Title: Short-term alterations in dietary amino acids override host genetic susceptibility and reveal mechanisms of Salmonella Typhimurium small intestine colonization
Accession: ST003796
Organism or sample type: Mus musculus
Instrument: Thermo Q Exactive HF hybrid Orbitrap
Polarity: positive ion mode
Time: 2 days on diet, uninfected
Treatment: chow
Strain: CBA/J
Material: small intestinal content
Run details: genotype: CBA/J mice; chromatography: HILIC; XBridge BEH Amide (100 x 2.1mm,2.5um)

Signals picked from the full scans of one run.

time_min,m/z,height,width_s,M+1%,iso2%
4.64,349.1505,1.3e6,5,20,-
4.64,242.1862,6.8e5,8,18,-
4.64,550.3236,4.8e5,8,18,-
4.64,227.1390,4.7e5,16,14,-
4.64,448.1237,6.4e5,4,27,-
4.64,348.1764,6.9e5,4,18,-
4.65,230.1136,5.1e5,6,12,-
4.65,302.2074,1.7e6,7,16,-
4.66,137.0710,2.9e6,1,-,-
4.66,212.1030,1.6e6,9,10,-
4.66,206.0925,7.3e5,5,-,-
4.66,303.0644,6.9e5,4,13,-
4.66,154.0975,6.7e5,8,11,-
4.68,546.0911,6.6e5,8,21,-
4.68,202.1074,1.4e6,9,11,-
4.68,670.3794,1.1e6,6,39,9
4.71,193.1085,7.1e5,7,11,-
4.72,263.1390,1.8e6,6,14,-
4.72,160.0969,5.7e5,6,-,-
4.73,304.1767,6.4e5,9,-,-
4.73,664.4001,6.3e5,5,33,-
4.73,576.3312,5.2e5,7,33,-
4.74,494.8116,8.7e5,1,-,-
4.75,233.1133,3.5e6,2,-,-
4.75,225.1234,6.1e5,6,14,-
4.77,278.1710,1.1e6,5,12,-
4.77,494.8115,6.1e5,1,-,-
4.77,333.2210,4.6e5,6,-,-
4.78,487.2009,2.1e6,4,18,3
4.78,255.0950,2.8e6,5,-,-
4.78,332.2178,2.9e6,6,-,-
4.78,120.0655,2.2e6,4,6,-
4.78,423.3619,1.1e6,6,31,7
4.78,277.1506,8.9e5,6,-,-
4.79,930.5414,7.7e5,6,63,18
4.79,330.1657,6.9e5,5,19,-
4.79,154.0611,6.8e5,6,-,-
4.79,635.4151,5.4e5,6,39,-
4.79,359.2286,5.2e5,9,23,-
4.79,441.3725,1.6e6,6,30,6
4.79,599.3940,5.7e5,6,38,9
4.80,935.4969,5.9e5,8,50,20
4.80,767.4572,5.6e5,6,47,12
4.80,617.4045,5.2e5,6,43,9
4.80,440.2216,7.9e5,4,28,-
4.80,791.9257,6.7e5,8,-,-
4.80,237.1346,5.2e5,10,-,-
4.82,128.1309,6.7e5,1,-,-
4.82,206.1005,3.1e6,2,8,-
4.82,295.1651,2.3e6,6,-,-
4.82,793.9019,4.4e5,6,-,-
4.82,398.1920,2.9e6,4,19,-
4.82,782.9108,1.2e6,6,68,-
4.82,184.0717,8.7e5,6,11,-
4.83,791.4241,7.9e5,7,45,-
4.83,495.2811,1.1e6,6,-,-
4.83,157.0761,8.6e5,3,-,-
4.83,132.0808,4.7e5,7,-,-
4.83,296.1684,4.4e5,6,-,-
4.84,128.1309,1.9e6,1,-,-
4.84,159.0917,1.5e6,4,-,-
4.84,302.2072,1.6e6,7,-,-
4.84,527.0489,1.2e6,5,25,-
4.84,530.2972,7.3e5,20,-,-
4.85,146.0601,1.1e6,7,-,-
4.85,209.1193,8.4e5,7,6,-
4.85,189.0740,2.8e6,6,5,-
4.85,189.0694,5.4e5,3,-,-
4.85,865.4504,5.3e5,5,105,-
4.86,175.1398,1.3e6,2,-,-
4.86,288.1916,1.3e6,5,14,-
4.86,409.1868,1.2e6,4,-,-
4.86,242.1862,1.1e6,7,-,-
4.86,412.2056,5.6e5,5,-,-
4.86,159.0917,1.5e6,1,13,-
4.86,144.0808,6.0e5,7,-,-
4.87,431.1924,1.0e6,5,24,-
4.87,173.1303,9.9e5,2,-,-
4.87,230.1136,4.7e5,6,-,-
4.88,405.1767,6.4e5,4,26,-
4.88,400.2634,6.1e5,6,-,-
4.88,192.0928,6.0e5,6,-,-
4.88,484.3128,4.5e5,6,32,-
4.88,131.0492,1.3e6,3,-,-
4.88,159.0917,1.1e6,2,-,-
4.88,245.1608,7.6e5,5,-,-
4.88,314.2072,5.3e5,14,21,-
4.89,118.0650,1.7e6,6,8,-
4.89,91.0545,6.7e5,7,-,-
4.89,107.0491,7.4e5,7,11,-
4.89,167.0834,4.4e5,4,-,-
4.89,565.1551,3.0e6,7,29,-
4.89,399.2601,3.0e6,7,-,-
4.89,392.1814,2.2e6,6,25,-
4.89,366.1658,1.3e6,5,22,-
4.89,617.2716,1.0e6,5,34,7
4.89,149.0598,9.0e5,7,-,-
4.89,219.0877,7.5e5,7,-,-
4.89,477.2707,5.6e5,16,31,-
4.89,425.2755,5.2e5,10,25,-
